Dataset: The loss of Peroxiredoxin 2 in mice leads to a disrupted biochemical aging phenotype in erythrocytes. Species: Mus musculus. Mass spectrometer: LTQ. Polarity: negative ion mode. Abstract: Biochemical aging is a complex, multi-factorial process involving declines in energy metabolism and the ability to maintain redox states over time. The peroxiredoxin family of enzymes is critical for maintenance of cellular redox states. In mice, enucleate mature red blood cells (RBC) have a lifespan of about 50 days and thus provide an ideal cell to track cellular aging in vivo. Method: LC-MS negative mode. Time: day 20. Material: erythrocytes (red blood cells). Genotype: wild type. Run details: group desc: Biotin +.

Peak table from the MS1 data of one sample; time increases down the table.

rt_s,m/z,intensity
208,258.7,2.0e3
208,327.3,2.0e3
208,286.4,1.8e3
208,331.3,1.6e3
208,366.2,1.5e3
209,339.4,1.6e3
209,388.6,1.4e3
209,192.1,2.2e3
209,370.5,1.6e3
209,501.1,1.5e3
210,328.9,2.7e3
210,264.3,2.1e3
210,401.7,1.3e3
210,250.2,3.0e3
210,431.2,1.8e3
210,294.3,1.8e3
210,478.6,1.4e3
210,884.3,1.4e3
210,457.8,1.4e3
210,310.3,1.4e3
210,463.3,1.3e3
211,363.4,2.3e3
211,400.6,2.0e3
211,441.8,1.6e3
211,443.4,1.4e3
211,371.8,1.4e3
211,399.0,1.3e3
211,156.3,2.5e3
211,481.9,1.7e3
212,313.2,3.8e3
212,340.7,1.3e3
212,441.3,3.0e3
212,433.9,2.3e3
212,468.8,1.8e3
212,265.2,1.5e3
213,250.7,4.9e3
213,309.3,1.4e3
213,202.3,4.6e3
213,356.3,1.7e3
213,390.2,1.6e3
